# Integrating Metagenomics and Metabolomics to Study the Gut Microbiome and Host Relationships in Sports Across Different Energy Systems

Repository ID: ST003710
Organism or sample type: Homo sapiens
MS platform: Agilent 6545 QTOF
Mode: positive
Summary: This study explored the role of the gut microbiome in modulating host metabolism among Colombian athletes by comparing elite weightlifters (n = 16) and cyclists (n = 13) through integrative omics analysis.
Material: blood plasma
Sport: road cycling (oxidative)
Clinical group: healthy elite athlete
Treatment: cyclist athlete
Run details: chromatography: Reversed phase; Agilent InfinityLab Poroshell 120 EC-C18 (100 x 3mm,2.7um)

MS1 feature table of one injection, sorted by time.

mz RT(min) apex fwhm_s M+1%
523.436 16.50 3.3e3 11 -
898.636 16.50 1.8e3 17 -
770.687 16.50 1.7e3 12 -
281.052 16.50 1.5e3 13 -
503.378 16.50 1.4e3 18 -
420.320 16.52 3.4e3 8 -
495.406 16.52 3.4e3 6 -
752.521 16.52 3.2e3 11 -
748.530 16.52 3.2e3 82 65
829.610 16.52 2.2e3 40 -
815.576 16.52 1.6e3 9 -
339.380 16.52 1.4e3 11 -
712.561 16.52 1.4e3 7 -
267.269 16.54 4.8e3 4 -
491.375 16.54 4.6e3 5 62
964.715 16.54 3.9e3 6 66
441.299 16.54 3.8e3 6 -
452.395 16.54 3.6e3 10 -
482.861 16.54 3.5e3 5 -
375.311 16.54 3.0e3 4 -
95.086 16.54 2.8e3 15 -
835.663 16.54 2.7e3 23 -
617.475 16.54 2.5e3 8 -
519.404 16.54 2.3e3 14 -
599.465 16.54 1.9e3 4 -
595.492 16.54 1.7e3 7 -
883.305 16.54 1.7e3 22 -
123.117 16.54 1.6e3 7 -
616.464 16.54 1.6e3 7 -
601.479 16.54 1.6e3 23 -
111.117 16.54 1.6e3 8 -
900.800 16.54 1.5e3 7 -
754.657 16.54 1.4e3 11 -
666.638 16.55 3.7e3 9 -
578.487 16.55 2.6e3 7 -
682.511 16.55 2.4e3 5 -
600.469 16.55 2.0e3 37 -
802.583 16.55 1.6e3 8 -
435.368 16.55 1.4e3 10 -
547.521 16.57 5.8e3 8 38
824.614 16.57 2.4e3 20 -
870.652 16.57 2.2e3 29 59
129.018 16.57 1.9e3 18 -
610.184 16.57 1.6e3 16 -
920.689 16.59 5.3e3 5 71
563.428 16.59 2.6e3 7 -
469.361 16.59 2.5e3 4 -
904.484 16.59 1.7e3 9 -
755.542 16.59 1.6e3 5 -
775.602 16.60 4.2e3 182 -
692.621 16.60 3.6e3 9 -
791.626 16.60 1.9e3 54 -
332.349 16.60 1.8e3 5 -
862.627 16.60 1.6e3 22 -
876.665 16.62 7.6e3 5 52
773.624 16.62 6.7e3 60 -
304.228 16.62 5.5e3 4 -
210.185 16.62 3.8e3 8 -
723.510 16.62 3.3e3 97 -
360.290 16.62 3.0e3 4 -
636.594 16.62 2.6e3 9 -
458.349 16.62 2.6e3 61 -
287.200 16.62 2.4e3 5 -
753.568 16.62 2.2e3 26 -
773.665 16.62 2.2e3 12 -
827.628 16.62 2.1e3 20 -
517.386 16.62 2.0e3 7 -
869.299 16.62 1.7e3 22 -
855.626 16.62 1.2e3 7 -
223.064 16.63 6.6e3 7 -
703.490 16.63 2.6e3 5 -
121.072 16.63 2.1e3 148 -
553.391 16.65 4.6e3 14 -
340.392 16.65 1.6e3 6 -
826.670 16.65 1.4e3 7 -
425.306 16.67 6.5e3 5 41
728.579 16.67 4.5e3 74 -
503.376 16.67 1.5e3 20 -
425.364 16.68 5.1e3 23 36
565.568 16.68 3.4e3 41 49
776.610 16.68 2.4e3 11 -
127.148 16.68 2.3e3 21 -
824.770 16.68 2.0e3 6 -
281.212 16.68 1.9e3 9 -
854.288 16.68 1.8e3 9 -
127.075 16.68 1.7e3 10 -
675.510 16.68 1.7e3 5 -
256.300 16.68 1.6e3 14 -
862.508 16.68 1.5e3 10 -
816.701 16.68 1.4e3 20 -
71.086 16.70 4.2e3 16 -
826.626 16.70 3.9e3 24 -
804.616 16.70 2.0e3 16 -
293.175 16.70 1.7e3 7 -
776.580 16.72 5.2e3 65 -
281.248 16.72 4.2e3 10 -
155.070 16.72 3.2e3 18 -
924.271 16.72 3.0e3 16 -
659.465 16.72 1.8e3 6 -
594.483 16.72 1.7e3 10 -
802.579 16.72 1.6e3 10 -
263.237 16.73 2.0e3 4 -
1068.650 16.73 1.7e3 4 -
631.484 16.73 1.6e3 15 -
926.270 16.75 2.6e3 15 59
749.540 16.75 1.9e3 11 -
121.028 16.77 2.9e3 69 -
637.454 16.77 2.4e3 4 -
840.637 16.77 1.9e3 15 -
795.663 16.77 1.8e3 8 -
805.591 16.77 1.7e3 9 -
899.470 16.77 1.4e3 11 -
654.605 16.78 6.1e3 6 60
496.422 16.78 5.6e3 11 32
925.272 16.78 2.7e3 19 -
441.299 16.78 2.5e3 15 -
501.377 16.78 2.0e3 10 -
275.165 16.78 1.7e3 9 -
802.592 16.78 1.6e3 9 -
823.757 16.78 1.5e3 8 -
687.202 16.80 2.4e3 28 -
809.712 16.80 1.8e3 11 -
823.583 16.80 1.6e3 8 -
964.439 16.80 1.5e3 6 -
410.349 16.80 1.4e3 8 -
591.460 16.82 5.0e3 6 -
488.396 16.82 3.5e3 7 -
476.365 16.82 2.8e3 6 -
777.582 16.82 2.5e3 67 -
585.433 16.82 2.5e3 6 -
570.480 16.82 2.1e3 5 -
384.348 16.82 2.0e3 21 -
584.432 16.82 1.8e3 12 -
1059.278 16.82 1.7e3 7 -
796.737 16.82 1.7e3 44 -
567.420 16.83 5.9e3 5 -
547.403 16.83 3.8e3 26 49
718.533 16.83 3.7e3 156 -
327.254 16.83 3.6e3 5 -
184.087 16.83 2.9e3 26 -
828.597 16.83 2.4e3 10 -
883.976 16.83 1.9e3 6 -
934.518 16.83 1.8e3 24 -
740.641 16.83 1.5e3 11 -
505.426 16.83 1.4e3 10 -
858.652 16.85 3.6e3 5 53
489.396 16.85 2.0e3 5 -
135.117 16.85 1.7e3 13 -
1015.270 16.85 1.6e3 9 -
227.201 16.85 1.5e3 7 -
764.595 16.87 4.9e3 47 -
523.436 16.87 2.6e3 19 -
823.514 16.87 2.5e3 7 -
766.693 16.87 2.3e3 27 -
682.511 16.87 1.6e3 6 -
750.544 16.88 4.3e3 90 -
999.290 16.88 2.2e3 27 -
774.653 16.88 2.1e3 9 -
721.505 16.88 1.9e3 21 -
753.586 16.88 1.8e3 16 -
809.742 16.88 1.5e3 10 -
540.448 16.90 7.7e3 10 33
619.492 16.90 7.4e3 8 53
299.351 16.90 6.4e3 78 -
445.121 16.90 4.6e3 10 -
757.613 16.90 4.0e3 11 -
738.573 16.90 3.5e3 24 75
446.121 16.90 2.7e3 10 -
748.611 16.90 2.7e3 65 -
647.342 16.90 2.6e3 7 -
223.064 16.90 2.1e3 14 -
447.118 16.90 1.7e3 6 -
371.102 16.92 8.3e3 11 33
102.092 16.92 2.9e3 50 -
545.404 16.92 2.5e3 9 -
883.307 16.92 2.2e3 19 -
815.211 16.92 2.1e3 5 74
741.530 16.92 1.7e3 8 -
671.469 16.93 3.5e3 10 67
233.154 16.93 1.9e3 12 -
824.771 16.93 1.7e3 12 -
393.322 16.93 1.6e3 22 -
672.491 16.93 1.5e3 6 -
607.392 16.95 7.2e3 21 -
630.480 16.95 4.4e3 113 -
694.497 16.95 2.6e3 23 -
592.463 16.95 1.7e3 6 -
728.523 16.95 1.7e3 21 -
802.598 16.95 1.3e3 8 -
507.427 16.96 3.7e3 4 -
434.361 16.96 2.4e3 6 -
588.521 16.96 2.3e3 5 -
734.609 16.96 2.1e3 7 -
1000.288 16.96 2.0e3 19 -
753.575 16.96 1.9e3 23 -
951.485 16.96 1.8e3 8 -
978.765 16.96 1.5e3 9 -
726.572 16.98 8.1e3 5 -
702.414 16.98 3.1e3 18 -
902.463 16.98 2.2e3 16 -
